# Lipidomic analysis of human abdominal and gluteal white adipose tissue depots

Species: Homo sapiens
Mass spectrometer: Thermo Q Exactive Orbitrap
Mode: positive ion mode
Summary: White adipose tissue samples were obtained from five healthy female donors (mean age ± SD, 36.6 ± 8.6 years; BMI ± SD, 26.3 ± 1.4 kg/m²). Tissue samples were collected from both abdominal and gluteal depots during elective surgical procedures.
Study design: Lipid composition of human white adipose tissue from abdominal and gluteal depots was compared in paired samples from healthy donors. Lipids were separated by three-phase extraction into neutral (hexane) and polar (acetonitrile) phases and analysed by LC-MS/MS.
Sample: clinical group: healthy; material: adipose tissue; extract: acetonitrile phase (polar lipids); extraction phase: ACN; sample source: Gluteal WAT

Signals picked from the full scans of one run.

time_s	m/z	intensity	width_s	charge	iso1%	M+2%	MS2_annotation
48	527.3700	2.3e6	10	-	-	-	C28H51N2O7+
48	305.1575	2.0e6	10	-	-	-
48	283.1756	1.4e6	10	-	-	-
48	430.9147	1.2e6	10	3	51	-
48	362.9266	1.1e6	10	-	-	-
48	300.2537	9.5e5	13	-	-	-
48	306.2071	8.8e5	10	-	-	-
48	506.3598	7.9e5	8	-	-	-
48	498.9019	7.0e5	10	-	-	-
48	268.1908	6.7e5	10	-	-	-
48	488.8735	6.1e5	13	-	-	-
51	251.1759	1.0e7	13	1	15	-	Lidocaine-N-Oxide, C14H22N2O2 [M+H]+
51	713.4234	4.2e6	10	1	38	11
51	430.2445	3.5e6	10	1	18	-	C21H36NO8+
51	357.2152	2.1e6	13	2	40	-
51	838.5436	9.7e5	13	1	67	-
51	393.2520	9.6e5	8	-	-	-
51	318.1528	8.5e5	8	-	-	-
51	284.2205	8.1e5	10	-	-	-
54	262.2191	4.6e6	8	1	14	-
54	251.1857	1.2e6	16	-	-	-
54	261.2225	1.1e6	16	-	-	-
54	273.1678	1.0e6	13	-	-	-
54	996.6018	7.7e5	21	1	59	-
54	309.2276	6.8e5	16	-	-	-	C15H33O6+
56	291.2728	4.3e6	8	-	-	-
56	419.7756	2.9e6	26	2	42	-
56	494.3485	1.3e6	11	-	-	-
56	882.5697	1.3e6	21	1	51	15
56	424.3066	9.8e5	11	-	-	-
59	262.2381	7.4e7	11	1	15	1
59	290.2505	7.9e6	11	1	16	-
59	498.8047	4.2e6	21	2	56	-
59	289.2540	1.8e6	11	-	-	-
59	478.3537	1.3e6	11	1	28	-	C28H48NO5+
59	261.1103	1.0e6	8	-	-	-
59	294.8617	7.7e5	21	3	65	-
59	720.4439	7.3e5	8	-	-	-
59	463.8023	7.2e5	24	2	56	-
59	306.2642	6.1e5	11	-	-	-
59	288.2346	5.8e5	8	-	-	-
61	462.3585	2.2e7	11	-	-	-	C28H48NO4+
61	260.2587	2.1e7	8	-	-	-	C15H34NO2+
61	441.7887	8.3e6	24	2	47	-
61	362.7594	1.6e6	24	2	48	-
61	434.7809	9.2e5	24	2	48	-
61	256.8510	9.2e5	32	3	51	-
61	288.9226	7.2e5	416	-	-	-
64	384.7726	7.4e6	29	2	43	-
64	327.0078	2.1e6	19	-	-	-
64	425.7754	1.7e6	16	2	64	-
64	255.1960	6.0e5	16	-	-	-
67	274.2745	1.8e9	13	1	17	2
67	318.3005	6.9e7	8	1	20	2
67	415.2122	4.3e7	8	1	24	-
67	432.2388	3.1e7	8	1	24	-
67	318.2814	1.5e7	13	1	19	-
67	459.2474	1.3e7	8	1	21	-
67	475.2214	6.5e6	8	1	30	-
67	437.1941	5.3e6	8	-	-	-
67	437.2657	4.5e6	8	-	-	-
67	317.2853	3.9e6	11	-	-	-
67	453.1681	3.2e6	8	-	-	-
67	322.2374	2.8e6	11	-	-	-
67	296.2561	2.3e6	8	-	-	-
67	850.5425	1.5e6	16	1	53	15
67	391.3538	1.5e6	11	-	-	-
67	256.2635	1.4e6	13	-	-	-
67	260.2226	1.2e6	24	-	-	-
67	360.3279	9.3e5	13	-	-	-
67	362.3073	8.2e5	11	-	-	-
67	461.3273	6.3e5	13	-	-	-
69	460.2700	4.4e7	11	1	28	4	C26H38NO6+
69	454.2920	3.9e7	11	1	24	-	C23H40N3O6+
69	381.2027	9.8e6	11	1	16	-
69	482.3235	8.9e6	11	1	28	-
69	325.1400	7.6e6	11	-	-	-
69	373.2721	3.8e6	11	2	44	-
69	567.3653	3.7e6	11	-	-	-
69	486.2665	3.1e6	11	-	-	-
69	446.2546	2.5e6	8	-	-	-	C25H36NO6+
69	281.1384	1.6e6	11	-	-	-	C15H21O5+
69	458.2344	9.3e5	11	-	-	-
69	300.2710	7.5e5	11	-	-	-
69	274.3030	6.5e5	16	-	-	-
72	316.2851	1.4e6	16	-	-	-
72	728.5161	1.1e6	13	1	30	-
72	684.4910	9.1e5	152	-	-	-
72	269.2115	6.6e5	27	-	-	-
72	312.1599	6.5e5	10	-	-	-
75	640.4640	1.2e6	29	1	46	7
75	395.2916	9.8e5	16	-	-	-
75	321.2428	6.4e5	16	-	-	-
75	334.2956	6.2e5	8	-	-	-
77	290.2694	1.5e8	13	1	17	2	C16H36NO3+
77	425.3171	1.7e7	11	1	29	5	C27H41N2O2+
77	272.2591	1.2e7	13	1	17	-	C16H34NO2+
77	288.2538	1.5e6	19	-	-	-
77	596.4378	1.5e6	27	-	-	-
77	552.4120	1.4e6	222	-	-	-
77	316.2656	1.3e6	11	1	21	-
77	254.2484	1.2e6	13	-	-	-	C16H32NO+
77	562.3750	1.1e6	8	-	-	-	C32H52NO7+
77	343.2959	7.9e5	13	-	-	-	C19H39N2O3+
77	307.2486	6.0e5	8	-	-	-
77	338.2474	5.8e5	11	1	24	-
80	508.3860	1.1e6	256	-	-	-	C26H54NO8+
80	464.3596	1.1e6	232	-	-	-
80	421.2704	1.0e6	8	-	-	-	C23H37N2O5+
83	288.2904	1.6e6	13	1	17	54	C17H38NO2+
83	420.3329	6.3e5	246	-	-	-
85	510.3189	1.8e6	8	-	-	-
85	304.3004	1.6e6	14	1	22	-	C21H38N [M]+
85	515.2742	1.4e6	8	-	-	-
91	294.2070	1.3e7	11	1	19	-	C17H28NO3+
91	322.2382	9.4e6	11	1	20	-
91	277.1804	1.6e6	11	-	-	-	C17H25O3+
91	365.1367	1.2e6	8	-	-	-
91	315.1363	5.9e5	13	-	-	-
93	388.2126	1.0e6	11	-	-	-
93	437.3749	8.4e5	13	-	-	-
93	343.1548	5.9e5	11	-	-	-	C20H23O5+
99	346.3321	7.5e6	13	1	20	3	C20H44NO3+
99	267.1960	6.2e5	13	1	20	-	C16H27O3+
101	302.3055	1.3e8	11	1	20	2
101	288.2539	6.8e6	8	1	16	-	Lauryl diethanolamide, C16H33NO3 [M+H]+
101	358.2018	6.5e6	11	1	24	-	C21H28NO4+
101	313.1438	5.6e6	11	-	-	-
101	335.1259	5.2e6	11	-	-	-
101	351.0999	3.1e6	11	-	-	-
101	346.3132	2.5e6	11	1	19	-
101	310.2357	1.5e6	8	-	-	-
101	256.3004	9.7e5	11	-	-	-
101	345.3168	6.6e5	11	-	-	-
104	672.3871	1.3e6	8	-	-	-
104	677.3424	1.0e6	8	-	-	-
109	258.2797	1.2e7	11	1	17	-
109	328.3217	7.9e5	13	1	20	-	C20H42NO2+
109	608.3919	7.1e5	11	-	-	-
112	279.1597	7.3e6	8	1	18	-	C16H23O4+
112	324.2175	3.2e6	11	1	20	-
112	267.1726	2.7e6	11	-	-	-
112	314.3424	6.2e5	8	-	-	-
115	301.1416	1.2e7	8	1	18	-
115	318.3009	1.2e7	11	1	19	2
115	317.1156	1.6e6	11	1	18	-
115	300.2905	1.4e6	11	1	20	-	C18H38NO2+
117	399.2517	1.6e6	11	1	20	-
128	273.2545	1.5e6	8	-	-	-	C15H33N2O2+
128	332.3319	6.7e5	11	1	25	-	C23H42N [M]+
133	288.2541	1.6e6	11	1	18	-	C16H34NO3+
133	678.4806	9.0e5	11	1	40	-
133	658.4080	6.8e5	11	-	-	-
133	354.3375	6.3e5	21	1	23	-	C22H44NO2+
136	634.4543	1.7e6	13	1	35	-	Nonoxynol-9, C33H60O10 [M+NH4]+
141	590.4279	2.1e6	13	1	36	-
141	544.3415	1.9e6	13	1	31	6	LPC 20:4, C28H50NO7P [M+H]+
141	425.2157	9.1e5	11	-	-	-
141	403.2338	7.8e5	11	-	-	-
144	258.2435	4.8e6	11	1	15	-	C15H32NO2+
144	546.4017	2.4e6	11	1	33	-	C29H56NO8+
147	502.3753	2.6e6	13	1	32	-
149	520.3414	3.3e6	13	1	30	5	LPC 18:2, C26H50NO7P [M+H]+
149	502.2944	1.2e6	11	1	27	-
149	368.2804	9.5e5	8	1	22	-
149	281.2958	6.0e5	11	-	-	-
152	458.3488	2.5e6	11	1	28	-
152	326.3789	1.8e6	16	1	22	-
152	688.5225	6.8e5	13	1	42	-
155	398.2336	3.6e6	8	-	-	-
155	414.3224	1.6e6	13	1	24	-
155	644.4961	1.1e6	11	1	31	-
155	374.3636	7.3e5	8	-	-	-
157	330.3373	1.3e7	11	1	22	2	C20H44NO2+
157	600.4697	1.3e6	13	1	34	7
160	370.2961	1.0e6	11	1	21	-	C21H40NO4+
160	343.2040	8.0e5	8	-	-	-	C18H32O4P+
160	410.2911	8.0e5	11	1	26	-
160	396.3119	7.6e5	11	1	28	-
160	730.4656	5.8e5	11	-	-	-
163	398.3275	1.8e6	11	1	28	-
163	556.4434	1.7e6	13	1	30	-
165	512.4171	1.8e6	13	1	29	5	C26H58NO8+
168	356.3530	5.9e6	11	1	24	-
168	644.4959	1.0e6	11	1	36	-
168	342.3738	1.0e6	11	1	24	-
168	443.4219	6.6e5	13	1	32	-	C26H55N2O3+
171	746.4604	3.9e6	11	1	45	11
171	468.3907	2.2e6	13	1	29	5
171	448.4160	1.8e6	11	1	32	-	C29H54NO2+
171	751.4165	1.6e6	8	1	47	-
171	286.3111	1.2e6	11	-	-	-
171	774.4915	8.5e5	11	1	49	-
171	767.3884	7.7e5	8	1	48	-
176	424.3642	3.9e6	11	1	23	3	C22H50NO6+
176	556.4433	1.8e6	11	1	32	-
176	251.0473	7.4e5	11	-	-	-
179	730.4654	1.5e7	11	1	45	11	C40H64N3O9+
179	735.4205	7.7e6	11	1	45	11
179	751.3933	4.3e6	8	-	-	-
179	758.4963	4.1e6	11	1	47	-
179	402.3587	1.5e6	11	1	27	-
179	746.5640	6.7e5	16	1	41	11
179	753.3978	6.3e5	11	-	-	-
181	372.3480	1.8e6	11	1	25	-
181	346.3322	9.2e5	11	-	-	-
184	702.5379	1.1e6	13	1	39	10
187	658.5119	1.6e6	16	1	39	8
189	530.3489	2.5e7	11	1	34	6
189	502.3176	2.0e7	11	1	31	6	C29H44NO6+
189	485.2910	1.2e7	11	1	32	-	C29H41O6+
189	507.2729	3.7e6	8	1	33	-
189	556.3453	3.2e6	8	1	35	-
189	523.2471	2.9e6	8	1	32	-
189	614.4851	2.0e6	13	1	36	8
189	516.3334	1.6e6	8	-	-	-
189	528.3141	1.4e6	8	-	-	-
189	350.3271	7.1e5	27	1	20	-	C19H44NO4+
189	337.2015	6.5e5	8	-	-	-	C19H29O5+
192	558.4741	1.9e6	11	1	34	-	C32H64NO6+
195	496.3410	6.9e6	14	1	25	4	LPC 16:0, C24H50NO7P [M+H]+
195	570.4588	2.5e6	16	1	33	6	C29H64NO9+
195	463.1318	1.3e6	11	1	36	-
195	380.3378	1.1e6	14	1	22	-
195	480.1585	6.7e5	8	-	-	-
195	508.1899	6.3e5	8	-	-	-
197	383.2048	5.3e6	131	-	-	-
197	336.3266	3.1e6	11	1	23	-
197	376.3192	2.7e6	11	-	-	-
197	399.3954	1.5e6	11	1	26	-
200	529.4004	3.2e7	13	1	30	5	C32H53N2O4+
200	526.4326	3.1e6	16	1	31	-
200	528.3945	2.1e6	13	-	-	-
200	551.3823	1.3e6	11	1	27	-
203	733.3827	3.0e6	8	1	51	-
203	522.3565	3.0e6	11	1	32	-	LPC 18:1, C26H52NO7P [M+H]+
203	352.3212	1.6e6	13	-	-	-
203	319.2846	7.8e5	13	-	-	-
203	336.3111	7.3e5	13	-	-	-
203	374.3034	7.2e5	8	-	-	-
206	712.4548	4.2e7	11	1	43	-
206	717.4096	6.8e6	11	1	47	-
206	259.1693	4.5e6	13	-	-	-
206	482.4058	4.3e6	16	1	27	6
206	740.4834	4.0e6	8	-	-	-
208	714.4699	1.4e9	11	1	45	11
208	719.4239	1.6e8	11	1	45	11
208	742.5000	1.4e8	11	1	48	12
208	735.3979	6.1e7	13	1	46	16
208	473.1925	2.0e7	11	1	22	-
208	307.1290	1.5e7	11	1	17	-
208	728.4839	9.3e6	11	1	48	12
208	529.2552	8.3e6	11	1	32	-
208	585.3176	7.5e6	11	-	-	-
208	715.5245	2.3e6	11	-	-	-
208	487.3531	1.6e6	16	1	28	-
208	325.1396	1.3e6	11	-	-	-
208	755.4957	1.2e6	11	-	-	-
208	362.2261	1.1e6	78	-	-	-
208	741.4031	1.1e6	11	-	-	-
208	804.4025	9.6e5	8	-	-	-
208	756.5191	8.4e5	11	1	41	-
208	582.4150	7.2e5	8	-	-	-
211	438.3796	6.9e6	16	1	27	-
214	674.4641	1.7e6	11	-	-	-
214	730.4629	1.6e6	16	1	42	-
216	654.3332	1.1e6	48	1	39	-
219	394.3535	1.9e6	16	1	19	-	C21H48NO5+
219	315.2535	7.1e5	11	-	-	-	Dibutyl sebacate, C18H34O4 [M+H]+
219	672.5274	6.5e5	16	1	40	-
222	309.3270	1.3e6	11	-	-	-
222	628.5009	9.3e5	19	1	34	-	C32H70NO10+
224	480.3462	2.3e6	11	1	28	-	C24H51NO6P+
227	485.3614	7.5e6	11	1	34	-
227	427.3582	4.5e6	11	1	33	-
227	508.4375	1.9e6	11	1	35	-
227	445.3688	1.8e6	11	1	34	-	C29H49O3+
227	584.4746	1.2e6	16	1	31	-	C30H66NO9+
227	501.3355	9.3e5	11	-	-	-
230	440.4110	1.2e7	11	1	30	4	C27H54NO3+
230	471.4534	1.3e6	14	1	28	-
232	358.3688	4.9e6	11	1	23	-	C22H48NO2+
232	540.4485	1.5e6	19	1	32	-
232	357.3120	1.0e6	11	-	-	-	C20H41N2O3+
235	438.2992	7.7e5	11	-	-	-	C21H45NO6P+
238	404.3017	1.8e7	11	1	23	3
238	409.2570	8.4e6	8	1	24	-
238	432.3332	6.7e6	11	1	26	-
238	381.3122	5.7e6	11	1	23	-	C22H41N2O3+
238	271.1910	3.5e6	8	-	-	-	C15H27O4+
238	425.2311	3.3e6	8	1	23	-
238	403.2943	2.7e6	8	-	-	-
238	496.4222	2.2e6	19	1	29	5
238	426.3702	1.8e6	8	-	-	-
246	452.3959	4.1e6	19	1	27	4
246	515.2914	1.6e6	8	-	-	-
251	300.2905	6.6e6	11	1	20	-	C18H38NO2+
251	383.2049	5.3e6	433	1	20	3
251	408.3696	1.1e6	19	1	26	-
251	322.2726	6.1e5	11	-	-	-
254	400.3798	2.2e6	11	1	24	-
254	430.3905	1.1e6	13	1	25	-
254	686.5216	6.6e5	8	-	-	-
259	582.2092	7.0e5	8	-	-	-
262	554.1778	4.1e6	11	1	49	32
262	371.1023	1.4e6	11	1	28	-
264	515.2915	2.6e6	11	1	26	-
264	586.5059	1.7e6	8	1	39	-	C34H68NO6+
264	532.3182	6.2e5	8	-	-	-
267	406.2810	3.0e6	384	1	23	3	C20H40NO7+
272	728.4863	8.4e5	8	-	-	-
275	524.3728	3.9e6	13	1	28	5	LPC 18:0, C26H54NO7P [M+H]+
280	692.3106	2.1e6	8	1	33	-
280	697.2660	7.2e5	8	-	-	-
291	499.4847	2.7e6	11	1	31	-
294	717.4602	8.8e5	11	-	-	-
294	738.3894	8.4e5	11	-	-	-
296	902.3964	7.2e5	8	-	-	-
299	362.2984	3.4e6	13	2	48	-
299	723.5897	1.6e6	13	1	47	12
302	340.2853	2.4e6	13	2	47	-
302	802.5229	7.2e5	11	-	-	-
302	807.4783	7.1e5	11	-	-	-
302	679.5634	7.0e5	11	1	45	-
310	572.5264	6.8e5	11	1	39	-
310	725.5223	6.8e5	56	2	77	-
312	692.3104	2.8e6	11	1	31	-
312	697.2658	1.1e6	8	-	-	-
312	703.5093	1.0e6	51	2	75	-
315	409.3435	1.7e7	11	1	27	-	C24H45N2O3+
315	431.3255	7.8e6	11	1	26	4
315	454.4014	5.2e6	11	1	28	-	C26H52N3O3+
315	468.4423	4.5e6	11	1	34	-
315	681.4961	1.2e6	53	2	71	-
315	447.2994	1.1e6	11	-	-	-
320	628.1961	7.2e6	11	1	58	40
320	637.4698	1.6e6	56	2	68	-
320	659.4830	1.4e6	53	2	80	-
326	284.2954	1.7e6	16	1	19	-
326	615.4567	1.6e6	56	2	78	-
326	503.8881	9.2e5	42	1	24	-
328	918.6222	7.4e6	11	1	63	20
328	923.5773	6.0e6	11	1	61	20
328	939.5512	2.9e6	11	1	63	-
328	593.4436	2.0e6	51	2	58	-
328	946.6531	1.8e6	11	-	-	-
331	328.3215	5.8e6	11	1	19	-
331	463.3193	1.3e6	11	-	-	-
331	423.3274	6.7e5	11	-	-	-
334	571.4305	1.8e6	56	2	62	-
334	504.3900	6.3e5	40	2	34	-
336	413.2672	1.7e7	72	1	26	4
336	436.3432	1.0e7	77	1	29	5	C26H46NO4+
336	540.4274	4.2e6	11	1	34	-	C31H58NO6+
336	429.2412	3.5e6	64	1	27	5
336	549.4174	1.6e6	56	2	64	-
336	803.5450	6.1e5	32	1	54	-
342	391.2852	2.4e7	21	1	26	-
342	361.2228	4.8e6	320	-	-	-	Tributyl citrate, C18H32O7 [M+H]+
342	746.4603	3.0e6	13	1	44	12
342	527.4043	1.4e6	53	2	69	-
342	378.2495	1.4e6	245	1	20	-
342	279.1597	1.2e6	58	1	17	-	C16H23O4+
342	459.3034	8.6e5	56	1	27	-
342	357.1478	6.0e5	13	-	-	-
344	554.4794	2.6e6	16	1	37	7	C33H64NO5+
344	510.4531	2.0e6	8	1	33	-
344	751.4156	1.5e6	24	1	47	11
344	476.3302	1.2e6	56	1	32	6
344	505.3911	1.1e6	53	2	55	-
347	371.3164	1.1e7	11	1	23	3	Di(2-ethylhexyl) adipate, C22H42O4 [M+H]+
347	416.3743	4.9e6	13	1	26	4
347	388.3432	1.5e6	11	1	24	-	C22H42O4 [M+NH4]+
347	774.4916	6.5e5	26	1	50	-
350	393.2984	7.2e6	11	1	24	-
350	483.3782	7.6e5	53	2	55	-
350	409.2724	6.1e5	13	-	-	-
352	451.3194	2.3e7	11	1	27	4
352	473.3014	1.1e7	11	1	26	4
352	496.3774	8.8e6	11	1	28	-
352	489.2755	9.7e5	8	-	-	-
352	676.3154	6.2e5	11	-	-	-
355	504.3616	9.9e5	61	1	33	-
360	419.3327	6.8e5	16	2	51	-
363	478.1793	6.9e5	13	1	37	23
365	934.6426	1.9e6	8	1	67	23
365	955.5717	9.8e5	11	1	69	-
365	939.5978	7.7e5	8	1	63	-
371	368.4259	3.5e6	58	1	27	4
373	702.2152	8.7e6	11	1	66	49
379	354.3011	1.3e6	13	2	46	-
379	376.3147	1.3e6	13	2	62	-
379	751.6212	5.9e5	21	1	45	-
381	441.2987	2.0e6	58	1	27	4
384	464.3750	1.1e6	58	1	30	-
389	713.4625	2.2e6	21	-	-	-
389	718.4180	1.6e6	24	-	-	-
389	734.3920	8.6e5	24	1	52	19
389	741.4940	5.9e5	19	-	-	-
392	259.1699	1.9e6	11	1	16	-
